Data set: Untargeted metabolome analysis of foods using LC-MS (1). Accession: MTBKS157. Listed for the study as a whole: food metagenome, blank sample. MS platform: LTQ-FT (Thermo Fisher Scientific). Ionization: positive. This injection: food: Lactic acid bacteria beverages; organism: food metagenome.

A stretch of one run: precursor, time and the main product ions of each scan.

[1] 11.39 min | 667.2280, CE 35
main peaks [above 10% of base peak] at m/z 661.464, 649.014, 499.327, 392.081, 234.236.

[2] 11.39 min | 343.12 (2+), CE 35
other peaks [below 10%] at m/z 306.942, 288.975, 271.056, 180.629, 163.104, 162.438.
main peaks [above 10% of base peak] at m/z 325.043, 324.354.

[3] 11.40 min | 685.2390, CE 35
main peaks [above 10% of base peak] at m/z 666.853, 648.857, 504.938, 486.830, 342.991, 324.881.

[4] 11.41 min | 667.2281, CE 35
other peaks [below 10%] at m/z 612.936, 486.189, 367.042, 342.368.
main peaks [above 10% of base peak] at m/z 649.087, 648.456, 504.934, 486.914, 342.997, 324.915.

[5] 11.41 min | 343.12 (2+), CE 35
other peaks [below 10%] at m/z 306.747.
main peaks [above 10% of base peak] at m/z 324.981, 162.816.

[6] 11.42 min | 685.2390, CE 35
main peaks [above 10% of base peak] at m/z 669.326, 668.548, 651.135, 488.863, 343.070, 326.852.

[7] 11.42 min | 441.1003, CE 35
other peaks [below 10%] at m/z 296.752, 277.266, 180.928, 162.939.
main peaks [above 10% of base peak] at m/z 342.893, 324.998.

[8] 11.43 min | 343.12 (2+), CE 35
other peaks [below 10%] at m/z 257.499, 180.848.
main peaks [above 10% of base peak] at m/z 324.887.

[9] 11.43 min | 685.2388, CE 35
other peaks [below 10%] at m/z 350.287.
main peaks [above 10% of base peak] at m/z 669.102, 651.252, 506.854, 404.432, 343.118.

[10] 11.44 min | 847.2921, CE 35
main peaks [above 10% of base peak] at m/z 831.143, 773.856, 310.027.

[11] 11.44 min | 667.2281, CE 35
main peaks [above 10% of base peak] at m/z 650.230, 639.770, 544.815, 487.966, 486.674, 326.243, 325.301.

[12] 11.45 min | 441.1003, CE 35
main peaks [above 10% of base peak] at m/z 422.342, 406.073, 342.898, 324.972, 279.001, 278.115, 146.950.

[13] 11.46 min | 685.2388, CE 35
other peaks [below 10%] at m/z 668.300, 667.197, 651.336, 525.417, 285.819.
main peaks [above 10% of base peak] at m/z 668.939, 650.666, 588.846, 506.747, 471.182, 430.103, 344.977, 343.281, 325.672.

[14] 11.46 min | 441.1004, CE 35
main peaks [above 10% of base peak] at m/z 422.449, 396.455, 278.198, 276.204.

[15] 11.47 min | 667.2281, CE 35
main peaks [above 10% of base peak] at m/z 488.550, 487.551, 413.807.

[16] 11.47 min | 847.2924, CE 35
main peaks [above 10% of base peak] at m/z 743.282, 515.337, 293.536, 229.024.

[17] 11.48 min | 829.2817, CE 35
main peaks [above 10% of base peak] at m/z 617.186, 595.597.

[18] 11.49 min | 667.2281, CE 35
main peaks [above 10% of base peak] at m/z 650.080, 649.426, 576.009, 505.505, 488.130, 486.959, 451.491, 325.868, 325.033.

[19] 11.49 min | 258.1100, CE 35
other peaks [below 10%] at m/z 239.980.
main peaks [above 10% of base peak] at m/z 104.036.

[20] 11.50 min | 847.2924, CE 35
main peaks [above 10% of base peak] at m/z 743.470, 687.434, 667.943, 441.195.

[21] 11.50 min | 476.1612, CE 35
other peaks [below 10%] at m/z 458.052, 306.688, 270.980, 180.975, 144.879.
main peaks [above 10% of base peak] at m/z 342.859, 325.052, 324.392, 162.810.

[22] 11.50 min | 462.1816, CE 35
other peaks [below 10%] at m/z 288.843, 270.970, 144.893.
main peaks [above 10% of base peak] at m/z 342.940, 325.011, 324.356, 162.867.

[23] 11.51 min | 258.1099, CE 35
other peaks [below 10%] at m/z 240.151.
main peaks [above 10% of base peak] at m/z 103.946.

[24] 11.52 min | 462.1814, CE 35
other peaks [below 10%] at m/z 306.883, 270.870, 144.964.
main peaks [above 10% of base peak] at m/z 342.876, 324.838, 162.896.

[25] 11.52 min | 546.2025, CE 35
other peaks [below 10%] at m/z 384.152, 324.792, 288.732, 186.020.
main peaks [above 10% of base peak] at m/z 528.070, 366.115, 342.784, 204.069.

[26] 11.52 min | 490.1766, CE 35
other peaks [below 10%] at m/z 335.260, 324.983.
main peaks [above 10% of base peak] at m/z 342.904, 148.032.

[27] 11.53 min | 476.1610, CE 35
other peaks [below 10%] at m/z 458.112, 271.068.
main peaks [above 10% of base peak] at m/z 343.071, 324.961, 162.819.

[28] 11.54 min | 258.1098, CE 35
main peaks [above 10% of base peak] at m/z 103.968.

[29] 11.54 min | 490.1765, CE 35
other peaks [below 10%] at m/z 325.103, 162.989.
main peaks [above 10% of base peak] at m/z 342.904, 148.018.

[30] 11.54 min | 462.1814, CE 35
other peaks [below 10%] at m/z 306.833, 271.001, 144.942.
main peaks [above 10% of base peak] at m/z 342.883, 325.029, 324.385, 162.931.

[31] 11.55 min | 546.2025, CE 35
other peaks [below 10%] at m/z 342.926, 324.900, 186.054.
main peaks [above 10% of base peak] at m/z 528.158, 366.019, 204.071.

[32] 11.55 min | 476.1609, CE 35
other peaks [below 10%] at m/z 306.709, 288.821, 271.091.
main peaks [above 10% of base peak] at m/z 343.049, 342.388, 324.873, 162.840.

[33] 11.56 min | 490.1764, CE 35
other peaks [below 10%] at m/z 325.056.
main peaks [above 10% of base peak] at m/z 343.029, 148.036.

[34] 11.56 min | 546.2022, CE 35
other peaks [below 10%] at m/z 510.216, 384.086, 343.102, 324.953, 288.884, 185.982.
main peaks [above 10% of base peak] at m/z 528.122, 366.065, 203.967.

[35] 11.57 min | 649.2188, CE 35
other peaks [below 10%] at m/z 587.279, 473.660, 325.653, 305.899, 241.099.
main peaks [above 10% of base peak] at m/z 576.846, 486.869, 485.972, 324.985, 324.227.

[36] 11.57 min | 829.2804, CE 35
main peaks [above 10% of base peak] at m/z 811.115, 666.980, 623.411, 484.207, 458.299.

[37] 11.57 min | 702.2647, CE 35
main peaks [above 10% of base peak] at m/z 689.951, 561.454, 503.229, 329.141, 308.937.

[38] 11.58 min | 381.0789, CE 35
other peaks [below 10%] at m/z 363.330.
main peaks [above 10% of base peak] at m/z 362.339, 321.129, 280.827.

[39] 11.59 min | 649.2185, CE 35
main peaks [above 10% of base peak] at m/z 486.955, 325.047.

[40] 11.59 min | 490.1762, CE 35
other peaks [below 10%] at m/z 482.461, 343.881, 342.969, 320.187.
main peaks [above 10% of base peak] at m/z 481.851, 149.012, 147.964.

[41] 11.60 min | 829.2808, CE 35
main peaks [above 10% of base peak] at m/z 728.819, 685.899, 297.221.

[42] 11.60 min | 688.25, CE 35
other peaks [below 10%] at m/z 437.519.
main peaks [above 10% of base peak] at m/z 669.837, 665.155, 629.343, 597.485, 576.494, 527.296, 344.189, 326.911.

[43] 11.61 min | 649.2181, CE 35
main peaks [above 10% of base peak] at m/z 366.492, 337.494, 325.042.

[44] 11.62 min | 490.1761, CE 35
other peaks [below 10%] at m/z 473.095, 430.182, 343.996, 342.308, 325.881, 324.952, 163.018.
main peaks [above 10% of base peak] at m/z 343.175, 148.978, 148.040.

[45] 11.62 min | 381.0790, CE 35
main peaks [above 10% of base peak] at m/z 361.817, 344.193, 315.141, 148.067.

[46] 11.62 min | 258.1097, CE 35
other peaks [below 10%] at m/z 241.169, 185.225.
main peaks [above 10% of base peak] at m/z 105.046, 103.988.

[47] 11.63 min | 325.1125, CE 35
other peaks [below 10%] at m/z 306.990, 212.162.
main peaks [above 10% of base peak] at m/z 288.894, 270.937, 269.210, 268.190, 162.841, 144.897.

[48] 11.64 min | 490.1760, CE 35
other peaks [below 10%] at m/z 481.691, 478.744, 472.737, 464.503, 462.701, 402.237, 343.967, 319.738, 163.985.
main peaks [above 10% of base peak] at m/z 343.168, 325.839, 149.062, 148.012.

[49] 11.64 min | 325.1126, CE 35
other peaks [below 10%] at m/z 252.911, 164.903.
main peaks [above 10% of base peak] at m/z 307.067, 288.913, 271.008, 269.126, 268.289, 162.879, 144.858, 126.876.

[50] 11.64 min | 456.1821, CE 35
main peaks [above 10% of base peak] at m/z 437.979, 337.054, 315.310, 307.969, 276.080.

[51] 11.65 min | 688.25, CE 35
other peaks [below 10%] at m/z 567.314, 509.182, 364.341.
main peaks [above 10% of base peak] at m/z 671.412, 669.745, 629.312, 599.306, 527.466, 500.548, 407.487, 365.309, 347.235.

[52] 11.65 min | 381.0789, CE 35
main peaks [above 10% of base peak] at m/z 363.116, 362.358, 344.253, 290.188, 143.827.

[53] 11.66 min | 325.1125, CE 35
other peaks [below 10%] at m/z 306.873, 144.990, 126.911.
main peaks [above 10% of base peak] at m/z 288.947, 271.043, 269.183, 268.126, 162.857.

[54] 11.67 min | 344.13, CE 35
other peaks [below 10%] at m/z 307.675, 117.153.
main peaks [above 10% of base peak] at m/z 326.091, 309.189, 307.048.

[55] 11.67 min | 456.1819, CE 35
main peaks [above 10% of base peak] at m/z 447.399, 397.120, 331.223, 321.155, 294.288, 276.696.

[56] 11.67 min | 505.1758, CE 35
other peaks [below 10%] at m/z 497.690, 488.109, 466.310, 413.857, 346.181, 289.222, 162.961.
main peaks [above 10% of base peak] at m/z 487.126, 486.453, 342.832, 325.050.

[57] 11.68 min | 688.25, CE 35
other peaks [below 10%] at m/z 615.667, 571.369, 567.141, 547.379, 509.601, 507.909, 486.864, 467.240, 461.300, 440.269.
main peaks [above 10% of base peak] at m/z 671.419, 655.695, 629.442, 569.207, 527.338, 508.902, 365.292, 347.215.

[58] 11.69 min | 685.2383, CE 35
other peaks [below 10%] at m/z 657.974, 468.906, 306.066.
main peaks [above 10% of base peak] at m/z 666.977, 648.861, 504.776, 487.007, 342.914, 324.799.

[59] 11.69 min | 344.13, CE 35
other peaks [below 10%] at m/z 308.279, 291.058, 290.350, 271.931, 172.185.
main peaks [above 10% of base peak] at m/z 325.898.

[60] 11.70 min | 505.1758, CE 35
other peaks [below 10%] at m/z 468.390, 450.964, 342.198, 335.708, 306.330, 288.895, 241.738.
main peaks [above 10% of base peak] at m/z 486.946, 413.824, 343.155, 325.037, 162.919.
